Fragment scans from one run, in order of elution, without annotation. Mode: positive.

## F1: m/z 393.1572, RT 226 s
m/z (Th) | 70.0662 | 84.0454 | 86.0977 | 116.0721 | 116.9664 | 120.0823 | 157.0785 | 216.0910 | 225.0675 | 226.1579 | 230.1076 | 240.0910 | 300.1130 | 319.1311 | 357.0996 | 361.1293 | 375.1490 | 393.1577
Abundance | 39 | 9 | 27 | 13 | 6 | 7 | 11 | 100 | 11 | 12 | 7 | 47 | 46 | 7 | 6 | 7 | 7 | 29

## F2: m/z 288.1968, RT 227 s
m/z (Th) | 55.0552 | 72.0818 | 86.0976 | 129.1040 | 132.1038 | 143.1199 | 157.0994
Abundance | 4 | 87 | 26 | 100 | 17 | 3 | 37

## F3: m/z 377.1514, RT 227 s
m/z (Th) | 57.0346 | 65.8930 | 67.9859 | 69.0345 | 69.9370 | 70.0663 | 72.0819 | 72.8754 | 79.0553 | 86.0975 | 172.0888 | 173.1304 | 191.8170 | 198.0687 | 200.1416 | 216.0803 | 243.0909 | 377.1505
Abundance | 10 | 4 | 4 | 16 | 3 | 4 | 7 | 4 | 6 | 8 | 24 | 6 | 4 | 6 | 4 | 20 | 71 | 100

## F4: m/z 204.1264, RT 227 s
m/z (Th) | 79.0553 | 81.0711 | 109.0664 | 111.0456 | 123.0821 | 127.0769 | 141.0930 | 151.0771 | 169.0883 | 187.0995
Abundance | 7 | 27 | 100 | 9 | 31 | 5 | 9 | 3 | 82 | 8

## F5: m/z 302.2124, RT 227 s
m/z (Th) | 72.0818 | 86.0976 | 132.1035 | 143.1199 | 157.1355 | 171.1152
Abundance | 100 | 16 | 7 | 74 | 3 | 51

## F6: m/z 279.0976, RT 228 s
m/z (Th) | 57.0708 | 92.0508 | 124.0888 | 149.0254 | 150.1920 | 173.0540 | 201.0492 | 219.0597 | 279.0969
Abundance | 2 | 3 | 4 | 60 | 2 | 6 | 30 | 37 | 100

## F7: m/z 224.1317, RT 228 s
m/z (Th) | 58.0662 | 60.0818 | 77.0394 | 79.0553 | 91.0555 | 93.0712 | 95.0505 | 103.0555 | 105.0460 | 113.9654 | 119.0508 | 121.0665 | 159.9709 | 164.0732 | 165.0570 | 200.9753 | 224.1311
Abundance | 13 | 9 | 3 | 19 | 18 | 63 | 4 | 3 | 5 | 2 | 8 | 23 | 2 | 4 | 40 | 3 | 100

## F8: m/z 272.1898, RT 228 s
m/z (Th) | 58.0662 | 81.0711 | 84.0818 | 86.9500 | 87.0275 | 115.0405 | 123.1183 | 133.0338 | 140.1453 | 210.0946 | 210.1805 | 272.1890
Abundance | 100 | 17 | 8 | 4 | 5 | 6 | 20 | 10 | 4 | 4 | 4 | 84

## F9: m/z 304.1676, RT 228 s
m/z (Th) | 55.0552 | 69.0708 | 72.0818 | 73.0853 | 111.1182 | 113.0617 | 130.0670 | 132.0828 | 143.1200 | 144.0828 | 146.0622 | 159.0941 | 188.0733 | 205.1003 | 226.8968 | 241.1442 | 287.1454 | 304.1694
Abundance | 12 | 4 | 100 | 5 | 3 | 8 | 4 | 4 | 4 | 7 | 26 | 9 | 64 | 51 | 7 | 3 | 4 | 23

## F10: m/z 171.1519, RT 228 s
m/z (Th) | 55.0553 | 71.9302 | 72.0454 | 72.0818 | 72.9378 | 79.0555 | 83.0867 | 89.0722 | 89.9411 | 107.0870 | 107.9521 | 111.0456 | 125.9537 | 125.9630 | 130.9683 | 148.9791 | 153.0557 | 171.1515
Abundance | 25 | 7 | 100 | 13 | 4 | 5 | 31 | 85 | 22 | 5 | 12 | 15 | 4 | 5 | 18 | 40 | 4 | 95

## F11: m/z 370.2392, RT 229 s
m/z (Th) | 83.0616 | 93.0462 | 95.0617 | 110.0729 | 112.0884 | 156.0791 | 324.2323 | 370.2384
Abundance | 8 | 4 | 14 | 100 | 4 | 15 | 15 | 92

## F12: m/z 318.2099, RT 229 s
m/z (Th) | 55.0553 | 60.0455 | 72.0818 | 75.0045 | 86.0244 | 86.0975 | 114.0929 | 132.1036 | 159.1153 | 173.1307 | 175.0991 | 187.1103 | 189.2143 | 189.8193 | 201.1252 | 219.1373 | 314.6717
Abundance | 7 | 17 | 100 | 4 | 4 | 25 | 8 | 18 | 41 | 8 | 4 | 37 | 4 | 3 | 5 | 25 | 4

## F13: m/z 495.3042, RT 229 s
m/z (Th) | 56.0505 | 58.0662 | 72.0818 | 84.0819 | 98.0978 | 100.0770 | 112.1136 | 113.0725 | 129.1405 | 155.1200 | 213.0939 | 225.0939 | 253.0890 | 271.0999 | 421.2173 | 466.2758 | 478.2757 | 495.3031
Abundance | 4 | 6 | 5 | 30 | 7 | 23 | 32 | 6 | 4 | 20 | 9 | 27 | 10 | 7 | 7 | 7 | 5 | 100

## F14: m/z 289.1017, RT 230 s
m/z (Th) | 55.0553 | 72.0818 | 73.0850 | 86.0976 | 87.1004 | 129.1040 | 130.1075 | 131.0696 | 132.1035 | 157.0992 | 158.1026 | 167.0613 | 174.9038 | 243.0944 | 261.1061 | 271.0892 | 289.1008
Abundance | 3 | 43 | 3 | 13 | 1 | 40 | 6 | 1 | 5 | 16 | 3 | 2 | 1 | 3 | 2 | 2 | 100

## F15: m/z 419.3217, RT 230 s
m/z (Th) | 57.0709 | 70.0661 | 71.0866 | 72.0818 | 80.0764 | 84.0817 | 85.1024 | 86.0976 | 95.0876 | 98.0617 | 116.0726 | 127.1500 | 149.0254 | 171.0796 | 189.0898 | 270.1471 | 327.7333 | 343.2837
Abundance | 43 | 6 | 100 | 60 | 5 | 6 | 56 | 11 | 5 | 5 | 10 | 8 | 80 | 7 | 7 | 10 | 6 | 5

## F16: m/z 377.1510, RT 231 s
m/z (Th) | 57.0345 | 69.0346 | 70.0662 | 71.0503 | 72.0816 | 81.0345 | 86.0974 | 104.0542 | 120.0829 | 170.0944 | 172.0893 | 198.0692 | 200.0851 | 201.1267 | 216.0798 | 218.0988 | 243.0911 | 377.1507
Abundance | 8 | 12 | 4 | 4 | 5 | 4 | 5 | 6 | 5 | 5 | 27 | 6 | 5 | 7 | 14 | 4 | 63 | 100

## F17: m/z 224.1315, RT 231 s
m/z (Th) | 53.0396 | 58.0662 | 60.0817 | 79.0553 | 91.0555 | 93.0712 | 95.0505 | 105.0461 | 113.9654 | 119.0508 | 121.0665 | 159.9716 | 164.0729 | 165.0569 | 200.9752 | 224.1311
Abundance | 4 | 11 | 9 | 23 | 14 | 63 | 5 | 2 | 5 | 7 | 21 | 2 | 9 | 36 | 3 | 100

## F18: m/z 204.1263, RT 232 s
m/z (Th) | 79.0553 | 81.0711 | 109.0664 | 111.0455 | 123.0823 | 127.0770 | 141.0929 | 151.0777 | 169.0883 | 187.0992
Abundance | 5 | 27 | 100 | 10 | 31 | 5 | 10 | 3 | 77 | 9

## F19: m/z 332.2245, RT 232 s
m/z (Th) | 55.0553 | 56.0505 | 72.0818 | 74.0610 | 81.0710 | 86.0977 | 121.1029 | 128.1087 | 132.1036 | 139.1134 | 173.1310 | 187.1469 | 201.1262 | 203.1307 | 215.1418 | 233.1525 | 259.1942 | 314.2102
Abundance | 10 | 7 | 100 | 47 | 5 | 18 | 4 | 24 | 14 | 5 | 30 | 4 | 54 | 9 | 4 | 28 | 10 | 5

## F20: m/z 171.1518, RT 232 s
m/z (Th) | 55.0553 | 71.9302 | 72.0454 | 83.0867 | 89.0722 | 89.9412 | 93.0712 | 95.9111 | 107.0869 | 107.9520 | 111.0456 | 111.0818 | 125.0975 | 125.9629 | 130.9683 | 148.9791 | 153.0929 | 171.1516
Abundance | 17 | 5 | 100 | 31 | 84 | 29 | 4 | 4 | 5 | 15 | 6 | 6 | 6 | 5 | 26 | 41 | 7 | 97

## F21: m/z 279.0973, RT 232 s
m/z (Th) | 57.0708 | 92.0506 | 108.0459 | 124.0886 | 149.0255 | 173.0545 | 201.0491 | 204.0471 | 219.0600 | 279.0971
Abundance | 2 | 2 | 6 | 6 | 63 | 6 | 28 | 5 | 34 | 100

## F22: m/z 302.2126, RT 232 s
m/z (Th) | 72.0818 | 86.0975 | 114.0571 | 132.0827 | 132.1039 | 143.1199 | 159.0942 | 171.1152 | 175.0692 | 203.1429 | 205.8294 | 285.1282 | 289.7250
Abundance | 100 | 24 | 5 | 9 | 18 | 39 | 22 | 33 | 6 | 13 | 5 | 13 | 5

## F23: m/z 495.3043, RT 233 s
m/z (Th) | 56.0505 | 58.0661 | 72.0819 | 84.0820 | 98.0978 | 100.0771 | 112.1136 | 113.0726 | 129.1405 | 155.1201 | 213.0939 | 225.0940 | 253.0893 | 271.0996 | 421.2172 | 466.2757 | 478.2760 | 495.3032
Abundance | 4 | 5 | 4 | 25 | 6 | 20 | 26 | 4 | 4 | 15 | 6 | 20 | 9 | 5 | 5 | 8 | 5 | 100

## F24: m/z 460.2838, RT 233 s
m/z (Th) | 60.0455 | 70.0661 | 72.0817 | 84.0456 | 86.0976 | 87.0565 | 101.0723 | 120.0828 | 128.1091 | 129.1045 | 130.0519 | 147.0785 | 173.1311 | 201.1264 | 260.1643 | 314.2130 | 460.2819
Abundance | 13 | 8 | 9 | 18 | 100 | 13 | 6 | 4 | 8 | 4 | 46 | 70 | 69 | 41 | 59 | 15 | 7

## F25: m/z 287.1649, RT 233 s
m/z (Th) | 55.0552 | 61.0407 | 67.0552 | 69.0708 | 71.0501 | 79.0550 | 81.0709 | 85.0408 | 86.0976 | 93.0711 | 95.0867 | 99.0566 | 121.1032 | 153.1099 | 163.1140 | 207.8622 | 251.1424 | 287.1640
Abundance | 7 | 9 | 6 | 8 | 5 | 7 | 7 | 100 | 4 | 6 | 6 | 13 | 8 | 4 | 10 | 4 | 14 | 83

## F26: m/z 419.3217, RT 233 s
m/z (Th) | 57.0709 | 70.0663 | 71.0865 | 72.0819 | 85.1024 | 86.0975 | 97.1007 | 121.0298 | 126.0238 | 127.1500 | 149.0255 | 234.0404 | 356.9921
Abundance | 56 | 5 | 100 | 11 | 62 | 8 | 4 | 5 | 8 | 9 | 85 | 5 | 6

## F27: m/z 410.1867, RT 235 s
m/z (Th) | 86.0976 | 122.0373 | 137.0616 | 175.0770 | 191.0728 | 214.9246 | 225.0941 | 235.1151 | 235.7659 | 237.0941 | 253.0899 | 285.1157 | 309.1155 | 345.1384
Abundance | 4 | 4 | 100 | 5 | 6 | 3 | 3 | 4 | 3 | 4 | 3 | 4 | 11 | 17

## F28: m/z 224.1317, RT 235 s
m/z (Th) | 58.0670 | 60.0826 | 77.0407 | 79.0564 | 91.0567 | 93.0725 | 95.0518 | 103.0573 | 105.0475 | 113.9669 | 119.0527 | 121.0683 | 141.9625 | 155.9793 | 159.9737 | 165.0593 | 200.9784 | 224.1343
Abundance | 14 | 10 | 3 | 22 | 14 | 66 | 5 | 2 | 3 | 3 | 6 | 22 | 2 | 4 | 2 | 40 | 2 | 100

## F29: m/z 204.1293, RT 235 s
m/z (Th) | 79.0565 | 81.0721 | 95.0880 | 99.0831 | 109.0680 | 111.0470 | 123.0840 | 127.0790 | 141.0948 | 151.0790 | 167.8231 | 169.0907 | 187.1013
Abundance | 4 | 31 | 6 | 5 | 100 | 9 | 32 | 10 | 11 | 6 | 4 | 65 | 10

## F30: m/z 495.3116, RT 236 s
m/z (Th) | 58.0672 | 72.0830 | 84.0835 | 86.0990 | 98.0991 | 100.0784 | 103.0580 | 112.1154 | 119.0533 | 136.0800 | 155.1221 | 187.1495 | 213.0969 | 225.0982 | 253.0931 | 271.1046 | 417.6924 | 495.3102
Abundance | 8 | 12 | 32 | 22 | 6 | 20 | 6 | 23 | 6 | 8 | 20 | 8 | 11 | 26 | 11 | 8 | 6 | 100

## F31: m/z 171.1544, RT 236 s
m/z (Th) | 55.0562 | 71.9314 | 72.0466 | 72.0830 | 79.0566 | 83.0881 | 89.0736 | 89.9425 | 93.0728 | 107.0888 | 107.9535 | 111.0470 | 111.0837 | 125.0995 | 130.9703 | 148.9815 | 153.0961 | 171.1542
Abundance | 25 | 12 | 100 | 3 | 6 | 31 | 88 | 17 | 4 | 7 | 10 | 6 | 9 | 6 | 22 | 37 | 6 | 99

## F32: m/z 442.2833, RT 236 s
m/z (Th) | 70.0671 | 72.0829 | 84.0834 | 86.0988 | 100.0784 | 107.0524 | 112.1153 | 121.0682 | 149.0644 | 205.1395 | 206.1237 | 220.1398 | 276.2150 | 277.1988 | 425.2557 | 442.2829
Abundance | 5 | 71 | 5 | 4 | 5 | 70 | 6 | 4 | 12 | 21 | 95 | 6 | 6 | 7 | 8 | 100

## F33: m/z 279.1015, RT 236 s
m/z (Th) | 57.0718 | 58.0670 | 86.0988 | 92.0521 | 93.0725 | 98.0707 | 108.0476 | 115.0788 | 120.0844 | 121.0320 | 124.0905 | 149.0278 | 156.0162 | 173.0566 | 201.0526 | 204.0495 | 219.0633 | 279.1010
Abundance | 3 | 4 | 6 | 8 | 2 | 3 | 8 | 4 | 62 | 2 | 11 | 57 | 5 | 3 | 28 | 12 | 32 | 100

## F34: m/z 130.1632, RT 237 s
m/z (Th) | 57.0719 | 71.9314 | 74.0259 | 74.0986 | 78.0010 | 84.0468 | 84.0832 | 85.0673 | 86.0991 | 87.0067 | 88.0787 | 88.1147 | 89.9425 | 107.9537 | 112.0792 | 113.9673 | 125.9648 | 130.1630
Abundance | 8 | 4 | 16 | 10 | 3 | 5 | 5 | 2 | 2 | 11 | 2 | 44 | 5 | 3 | 1 | 3 | 2 | 100

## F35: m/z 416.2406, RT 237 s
m/z (Th) | 55.0198 | 70.0672 | 72.0828 | 81.0723 | 84.0833 | 86.0988 | 95.0884 | 99.0470 | 102.0946 | 115.0425 | 123.1206 | 136.0796 | 145.0540 | 159.0700 | 202.1133 | 216.1294 | 223.1136 | 416.2392
Abundance | 5 | 7 | 7 | 38 | 27 | 11 | 5 | 40 | 22 | 21 | 30 | 7 | 23 | 34 | 37 | 73 | 6 | 100

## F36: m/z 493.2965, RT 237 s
m/z (Th) | 70.0673 | 72.0828 | 84.0832 | 86.0988 | 91.0569 | 98.0994 | 100.0786 | 112.1153 | 113.0739 | 117.0370 | 119.0528 | 120.0608 | 146.0404 | 155.1225 | 251.0773 | 265.0928 | 464.2669 | 493.2957
Abundance | 14 | 6 | 10 | 5 | 14 | 10 | 12 | 11 | 7 | 5 | 23 | 32 | 9 | 32 | 17 | 29 | 6 | 100

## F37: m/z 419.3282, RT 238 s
m/z (Th) | 57.0718 | 71.0876 | 72.0828 | 85.1037 | 86.0988 | 110.0038 | 127.1520 | 129.0226 | 141.1064 | 143.0293 | 149.0277 | 159.0959 | 214.7969
Abundance | 45 | 100 | 8 | 48 | 10 | 4 | 6 | 4 | 6 | 5 | 79 | 6 | 5

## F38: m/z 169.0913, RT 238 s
m/z (Th) | 60.8953 | 69.0357 | 79.0565 | 81.0722 | 85.0673 | 95.0883 | 99.0831 | 109.0681 | 111.0474 | 123.0840 | 127.0791 | 141.0949 | 151.0798 | 169.0913
Abundance | 3 | 18 | 11 | 48 | 8 | 8 | 8 | 100 | 58 | 65 | 29 | 5 | 9 | 35

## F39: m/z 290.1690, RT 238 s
m/z (Th) | 81.0722 | 101.0627 | 109.0681 | 111.0474 | 121.1048 | 123.0844 | 123.1202 | 127.0792 | 139.1161 | 157.1270 | 167.1116 | 169.0909 | 185.1227 | 191.1126 | 227.1353 | 255.1291 | 273.1417 | 290.1685
Abundance | 19 | 29 | 43 | 29 | 21 | 21 | 12 | 36 | 26 | 9 | 16 | 100 | 18 | 6 | 36 | 10 | 30 | 20

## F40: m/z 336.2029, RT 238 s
m/z (Th) | 55.0562 | 72.0829 | 81.0721 | 97.0674 | 101.0628 | 105.0729 | 109.0682 | 115.0788 | 120.0845 | 126.0251 | 143.1222 | 166.0912 | 171.1177
Abundance | 4 | 100 | 4 | 6 | 8 | 4 | 3 | 4 | 29 | 4 | 63 | 20 | 35

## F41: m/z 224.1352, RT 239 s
m/z (Th) | 58.0670 | 60.0827 | 77.0407 | 79.0566 | 91.0570 | 93.0727 | 95.0519 | 103.0570 | 105.0479 | 113.9672 | 119.0529 | 121.0684 | 155.9784 | 159.9736 | 165.0594 | 200.9786 | 224.1347
Abundance | 13 | 7 | 2 | 21 | 18 | 64 | 3 | 3 | 3 | 3 | 8 | 22 | 3 | 3 | 35 | 3 | 100

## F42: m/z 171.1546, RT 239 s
m/z (Th) | 55.0561 | 71.9314 | 72.0465 | 83.0879 | 89.0736 | 89.9425 | 93.0725 | 107.0886 | 107.9536 | 109.0677 | 111.0473 | 111.0836 | 125.0999 | 125.9653 | 130.9706 | 148.9814 | 153.0964 | 171.1543
Abundance | 24 | 7 | 98 | 33 | 87 | 14 | 7 | 9 | 10 | 5 | 8 | 13 | 7 | 5 | 25 | 35 | 6 | 100

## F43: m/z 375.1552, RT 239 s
m/z (Th) | 54.0214 | 60.0828 | 72.0829 | 86.0990 | 107.0525 | 110.0555 | 122.0399 | 137.0639 | 161.0642 | 163.0793 | 167.0751 | 175.0796 | 195.0340 | 196.0388 | 203.0766 | 265.0948 | 297.1258 | 345.1417
Abundance | 3 | 10 | 8 | 7 | 7 | 4 | 9 | 100 | 6 | 5 | 32 | 6 | 21 | 10 | 7 | 5 | 6 | 5

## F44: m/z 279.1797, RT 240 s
m/z (Th) | 69.0719 | 86.0989 | 120.0843 | 124.0907 | 149.0278 | 166.0915 | 201.0523 | 204.0495 | 219.0634 | 279.1772
Abundance | 10 | 100 | 10 | 5 | 24 | 5 | 10 | 5 | 12 | 6

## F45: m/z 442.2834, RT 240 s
m/z (Th) | 70.0673 | 72.0829 | 81.0722 | 84.0832 | 96.8686 | 100.0783 | 107.0522 | 111.9510 | 112.1151 | 149.0639 | 159.0698 | 178.1564 | 205.1393 | 206.1236 | 229.1611 | 276.2166 | 442.2825
Abundance | 13 | 67 | 5 | 8 | 4 | 4 | 58 | 4 | 6 | 9 | 4 | 4 | 12 | 94 | 5 | 6 | 100

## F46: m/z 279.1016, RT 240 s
m/z (Th) | 69.0720 | 86.0989 | 120.0845 | 124.0905 | 149.0278 | 166.0912 | 201.0521 | 204.0498 | 219.0635 | 279.1011
Abundance | 11 | 100 | 5 | 4 | 21 | 5 | 10 | 3 | 12 | 34

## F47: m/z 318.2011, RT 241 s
m/z (Th) | 51.9042 | 69.0719 | 86.0989 | 97.0678 | 146.0644 | 188.0761 | 201.1311 | 205.1037 | 219.1452 | 227.9004
Abundance | 5 | 13 | 100 | 7 | 18 | 32 | 8 | 27 | 9 | 8

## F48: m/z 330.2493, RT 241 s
m/z (Th) | 55.0562 | 72.0829 | 86.0988 | 171.1542 | 199.1500
Abundance | 6 | 100 | 5 | 34 | 28

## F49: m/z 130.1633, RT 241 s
m/z (Th) | 57.0718 | 71.9314 | 74.0258 | 74.0986 | 78.0012 | 84.0467 | 84.0833 | 85.0673 | 87.0066 | 88.1147 | 89.9426 | 96.0122 | 102.0935 | 107.9534 | 113.9668 | 130.1629
Abundance | 7 | 3 | 17 | 13 | 3 | 5 | 7 | 3 | 14 | 50 | 4 | 2 | 2 | 3 | 3 | 100

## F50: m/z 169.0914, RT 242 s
m/z (Th) | 67.0563 | 69.0356 | 79.0566 | 81.0723 | 85.0675 | 95.0883 | 99.0835 | 107.0882 | 109.0680 | 109.1044 | 111.0473 | 123.0841 | 123.1207 | 125.0628 | 127.0792 | 141.0950 | 151.0799 | 169.0913
Abundance | 5 | 21 | 12 | 51 | 7 | 10 | 9 | 3 | 100 | 3 | 59 | 56 | 4 | 3 | 26 | 4 | 9 | 33

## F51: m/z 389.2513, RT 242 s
m/z (Th) | 60.0463 | 83.0878 | 86.0989 | 87.0577 | 128.1107 | 136.0798 | 164.0751 | 173.1335 | 182.0862 | 189.1290 | 201.1291 | 229.1286 | 314.2165 | 325.7807 | 365.6689
Abundance | 7 | 4 | 100 | 8 | 5 | 9 | 14 | 42 | 7 | 28 | 20 | 3 | 5 | 3 | 3

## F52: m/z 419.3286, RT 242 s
m/z (Th) | 57.0718 | 71.0877 | 85.1037 | 86.0989 | 127.1516 | 130.0690 | 132.0843 | 141.1062 | 149.0277 | 159.0961
Abundance | 44 | 90 | 52 | 20 | 9 | 5 | 7 | 10 | 100 | 5

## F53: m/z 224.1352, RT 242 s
m/z (Th) | 53.0405 | 58.0671 | 60.0828 | 79.0565 | 91.0570 | 93.0727 | 95.0517 | 105.0478 | 113.9671 | 119.0525 | 121.0684 | 141.9626 | 155.9794 | 159.9732 | 165.0594 | 200.9781 | 224.1347
Abundance | 2 | 13 | 9 | 21 | 15 | 57 | 4 | 2 | 4 | 8 | 18 | 3 | 3 | 2 | 32 | 3 | 100

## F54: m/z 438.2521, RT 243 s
m/z (Th) | 72.0829 | 91.0570 | 112.1156 | 119.0531 | 147.0484 | 203.1245 | 204.1081 | 218.1250 | 274.1998 | 275.1832 | 292.2100 | 438.2507
Abundance | 30 | 5 | 3 | 18 | 100 | 7 | 49 | 3 | 4 | 9 | 28 | 41

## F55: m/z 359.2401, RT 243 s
m/z (Th) | 69.0720 | 85.0422 | 86.0990 | 87.0578 | 96.0834 | 98.0268 | 110.0993 | 138.0954 | 141.1063 | 155.1226 | 168.8775 | 183.1183 | 200.1452 | 228.1407 | 246.1518
Abundance | 13 | 3 | 100 | 8 | 4 | 4 | 3 | 6 | 15 | 16 | 4 | 12 | 55 | 30 | 4

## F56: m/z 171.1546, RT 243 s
m/z (Th) | 55.0561 | 71.9313 | 72.0465 | 79.0564 | 81.0723 | 83.0880 | 89.0736 | 89.9425 | 93.0727 | 107.9538 | 111.0472 | 111.0838 | 125.0998 | 125.9653 | 130.9705 | 142.0956 | 148.9815 | 171.1543
Abundance | 24 | 5 | 99 | 4 | 4 | 36 | 93 | 21 | 6 | 10 | 10 | 13 | 10 | 5 | 14 | 5 | 34 | 100

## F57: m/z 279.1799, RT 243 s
m/z (Th) | 57.0717 | 69.0719 | 86.0990 | 92.0521 | 97.0676 | 108.0477 | 116.0820 | 121.0326 | 124.0907 | 149.0278 | 156.0157 | 166.0907 | 173.0563 | 201.0524 | 204.0501 | 219.0636 | 225.1537 | 279.1764
Abundance | 5 | 13 | 100 | 7 | 7 | 11 | 3 | 4 | 12 | 80 | 9 | 3 | 6 | 38 | 10 | 58 | 3 | 6

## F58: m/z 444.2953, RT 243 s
m/z (Th) | 69.0720 | 70.0675 | 72.0830 | 84.0468 | 86.0989 | 89.0736 | 132.1055 | 138.0587 | 144.0163 | 166.0544 | 183.0818 | 196.1509 | 200.1089 | 245.1928 | 313.1964 | 383.0049
Abundance | 4 | 6 | 9 | 19 | 65 | 68 | 5 | 5 | 4 | 19 | 25 | 6 | 100 | 28 | 17 | 4

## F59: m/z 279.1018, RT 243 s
m/z (Th) | 57.0718 | 69.0719 | 86.0989 | 92.0520 | 97.0675 | 98.0710 | 108.0477 | 115.0785 | 116.0825 | 120.0837 | 124.0910 | 149.0279 | 156.0150 | 173.0571 | 201.0522 | 204.0498 | 219.0630 | 279.1009
Abundance | 3 | 4 | 31 | 5 | 6 | 3 | 9 | 7 | 3 | 2 | 8 | 56 | 3 | 4 | 25 | 11 | 31 | 100

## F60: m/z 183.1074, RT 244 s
m/z (Th) | 56.9442 | 67.0564 | 72.9392 | 90.9503 | 93.0726 | 95.0518 | 95.0884 | 97.9718 | 109.1042 | 113.9671 | 119.0891 | 121.1051 | 123.0842 | 131.9784 | 137.1002 | 141.9630 | 159.9736 | 165.0959
Abundance | 23 | 7 | 18 | 6 | 5 | 6 | 33 | 17 | 5 | 94 | 10 | 4 | 100 | 18 | 15 | 16 | 16 | 11

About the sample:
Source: Mus musculus
Mass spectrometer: Q Exactive
Title: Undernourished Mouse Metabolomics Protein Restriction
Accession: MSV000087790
